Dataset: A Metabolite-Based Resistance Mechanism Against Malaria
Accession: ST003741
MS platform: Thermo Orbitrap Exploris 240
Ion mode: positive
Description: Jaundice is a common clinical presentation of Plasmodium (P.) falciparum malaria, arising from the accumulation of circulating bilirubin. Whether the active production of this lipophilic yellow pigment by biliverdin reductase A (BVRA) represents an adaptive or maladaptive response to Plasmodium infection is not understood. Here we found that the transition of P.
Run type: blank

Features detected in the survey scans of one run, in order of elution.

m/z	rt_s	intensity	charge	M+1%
386.2533	1135	1.0e4	-	-
314.2683	1136	1.4e4	-	-
686.1995	1136	1.0e4	-	-
236.1642	1136	1.0e4	-	-
255.2062	1137	1.2e4	-	-
260.1260	1137	1.2e4	-	-
231.1699	1137	1.1e4	-	-
229.2715	1137	1.1e4	-	-
398.2743	1137	1.0e4	-	-
121.0871	1137	1.3e4	-	-
234.2212	1137	1.2e4	-	-
320.2426	1137	1.1e4	-	-
298.2219	1137	1.1e4	-	-
308.2064	1137	1.1e4	-	-
249.2057	1138	1.1e4	-	-
209.2008	1139	1.3e4	-	-
242.1747	1139	1.1e4	-	-
284.3307	1139	1.1e4	-	-
201.1594	1139	9.9e3	-	-
372.2584	1139	9.9e3	-	-
144.1016	1140	1.1e4	-	-
228.1590	1140	1.0e4	-	-
297.2895	1141	1.6e4	-	-
385.2983	1141	1.1e4	-	-
195.1375	1141	1.1e4	-	-
394.3432	1141	1.1e4	-	-
378.3207	1141	1.0e4	-	-
207.1587	1141	9.7e3	-	-
356.2637	1142	1.4e4	-	-
389.3004	1142	1.2e4	-	-
322.2219	1142	1.1e4	-	-
450.2690	1143	9.6e3	-	-
215.9829	1144	1.4e4	-	-
296.1699	1144	1.2e4	-	-
286.2372	1144	1.2e4	-	-
268.2114	1144	1.1e4	-	-
360.2011	1144	9.6e3	-	-
496.3835	1145	1.1e4	-	-
374.2895	1146	1.8e4	-	-
211.1437	1146	1.1e4	-	-
546.3991	1146	9.7e3	-	-
225.1594	1146	9.7e3	-	-
229.2715	1147	1.5e4	-	-
394.3156	1147	1.1e4	-	-
225.1957	1148	1.2e4	-	-
434.2741	1148	1.1e4	-	-
333.2993	1148	1.0e4	-	-
524.8618	1148	1.4e4	-	-
181.1696	1148	1.3e4	-	-
171.1206	1148	1.3e4	-	-
585.4757	1148	1.1e4	-	-
270.1543	1149	1.3e4	-	-
402.3207	1149	1.2e4	-	-
412.2897	1149	1.1e4	-	-
342.2475	1149	1.1e4	-	-
446.2741	1149	1.0e4	-	-
399.3937	1149	9.8e3	-	-
332.3188	1150	2.0e4	-	-
231.0835	1150	1.1e4	-	-
62.0485	1150	1.1e4	-	-
450.3054	1151	1.3e4	-	-
284.2943	1151	1.2e4	-	-
109.1009	1151	1.1e4	-	-
421.3347	1151	1.0e4	-	-
75.0551	1151	1.0e4	-	-
402.2326	1151	9.7e3	-	-
329.0045	1152	1.5e4	-	-
229.1906	1152	1.2e4	-	-
84.0635	1152	1.1e4	-	-
192.9759	1152	9.8e3	-	-
254.1958	1153	1.1e4	-	-
386.2531	1153	1.0e4	-	-
652.4101	1153	1.0e4	-	-
546.3992	1153	1.0e4	-	-
312.2529	1154	1.2e4	-	-
449.3659	1154	1.1e4	-	-
103.0863	1154	1.1e4	-	-
113.0707	1155	1.2e4	-	-
300.2276	1155	1.2e4	-	-
296.1699	1156	1.1e4	-	-
127.0864	1156	1.1e4	-	-
372.3465	1156	1.1e4	-	-
672.5244	1156	1.1e4	-	-
96.9215	1156	9.9e3	-	-
263.0811	1157	1.4e4	-	-
484.3834	1157	1.2e4	-	-
702.5346	1157	1.2e4	-	-
225.1594	1157	1.1e4	-	-
312.2012	1157	1.0e4	-	-
364.3052	1157	9.8e3	-	-
183.0778	1158	1.2e4	-	-
252.1882	1158	1.1e4	-	-
394.3427	1159	1.4e4	-	-
181.9879	1159	1.4e4	-	-
356.2637	1159	1.2e4	-	-
314.2168	1159	1.2e4	-	-
269.2583	1159	1.1e4	-	-
171.1206	1159	1.1e4	-	-
152.1067	1159	1.1e4	-	-
237.2321	1159	1.0e4	-	-
399.2498	1160	1.5e4	-	-
242.1747	1160	1.3e4	-	-
422.2741	1160	1.1e4	-	-
300.2162	1160	1.7e4	-	-
353.2358	1160	1.3e4	-	-
255.2063	1160	1.2e4	-	-
336.2011	1160	1.1e4	-	-
192.9758	1160	1.0e4	-	-
322.2219	1161	1.1e4	-	-
229.2715	1161	1.1e4	-	-
344.2788	1161	1.0e4	-	-
253.1277	1161	9.6e3	-	-
268.2267	1162	1.3e4	-	-
210.1100	1165	1.6e4	-	-
327.0075	1165	1.4e4	-	-
370.2945	1165	1.3e4	-	-
402.2479	1165	1.2e4	-	-
382.2428	1166	1.4e4	-	-
145.0969	1166	1.1e4	-	-
260.1259	1166	1.1e4	-	-
386.2529	1166	1.1e4	-	-
228.1590	1166	1.0e4	-	-
284.3307	1167	1.2e4	-	-
374.2167	1167	1.2e4	-	-
402.2326	1169	1.2e4	-	-
263.0810	1169	1.1e4	-	-
332.3180	1170	2.3e4	-	-
258.2059	1170	1.5e4	-	-
145.1697	1170	1.3e4	-	-
314.2167	1170	1.3e4	-	-
330.1905	1170	1.2e4	-	-
274.2009	1170	1.0e4	-	-
332.3199	1171	1.9e4	-	-
378.3208	1171	1.1e4	-	-
101.1071	1171	1.1e4	-	-
277.1043	1171	1.0e4	-	-
686.2000	1171	1.0e4	-	-
500.3784	1172	1.2e4	-	-
333.2993	1172	1.1e4	-	-
183.0992	1172	1.1e4	-	-
255.1951	1172	9.6e3	-	-
601.4703	1173	1.3e4	-	-
178.0351	1173	1.2e4	-	-
172.1693	1173	1.2e4	-	-
201.1594	1173	1.1e4	-	-
312.2528	1173	1.0e4	-	-
414.3207	1173	9.8e3	-	-
215.1750	1174	1.3e4	-	-
344.2789	1174	1.2e4	-	-
498.3992	1174	1.2e4	-	-
312.3255	1174	1.2e4	-	-
230.2474	1174	1.1e4	-	-
283.2738	1175	1.2e4	-	-
480.8357	1175	1.0e4	-	-
173.1281	1176	1.7e4	-	-
412.2897	1176	1.1e4	-	-
464.2843	1176	1.1e4	-	-
102.0547	1176	1.0e4	-	-
262.0732	1176	1.0e4	-	-
418.2428	1177	1.1e4	-	-
270.1544	1177	1.0e4	-	-
450.3054	1177	1.0e4	-	-
79.0210	1177	1.0e4	-	-
372.2584	1178	1.1e4	-	-
422.2743	1178	9.9e3	-	-
126.0547	1179	1.2e4	-	-
171.1206	1179	1.2e4	-	-
336.2011	1179	1.1e4	-	-
231.0836	1179	1.1e4	-	-
228.1590	1179	1.1e4	-	-
254.1959	1179	1.0e4	-	-
103.1308	1180	1.5e4	-	-
438.3417	1180	1.4e4	-	-
418.2792	1180	1.2e4	-	-
496.3834	1180	1.1e4	-	-
360.2010	1180	1.1e4	-	-
286.2372	1181	1.2e4	-	-
145.0969	1181	1.0e4	-	-
74.0977	1182	2.9e4	-	-
168.1573	1182	1.7e4	-	-
177.9513	1182	1.1e4	-	-
312.2011	1182	1.1e4	-	-
223.2165	1182	1.0e4	-	-
298.2218	1183	1.2e4	-	-
186.1121	1183	1.0e4	-	-
181.9879	1183	1.2e4	-	-
142.1224	1183	1.2e4	-	-
394.3155	1183	1.0e4	-	-
402.2327	1184	1.2e4	-	-
372.2375	1184	1.2e4	-	-
398.2744	1186	1.3e4	-	-
274.1645	1186	1.3e4	-	-
328.2477	1186	1.0e4	-	-
183.0987	1187	1.3e4	-	-
324.2011	1187	1.2e4	-	-
183.0778	1187	1.1e4	-	-
412.2898	1188	1.3e4	-	-
90.9764	1188	1.3e4	-	-
502.8487	1188	1.1e4	-	-
360.2009	1188	1.1e4	-	-
254.1957	1188	1.0e4	-	-
348.3254	1188	1.0e4	-	-
201.1593	1189	1.1e4	-	-
296.1698	1189	1.1e4	-	-
173.1281	1189	1.1e4	-	-
228.1589	1191	1.0e4	-	-
263.0810	1192	1.1e4	-	-
585.4751	1193	1.1e4	-	-
482.3678	1193	1.0e4	-	-
312.3255	1193	1.3e4	-	-
402.2842	1193	1.1e4	-	-
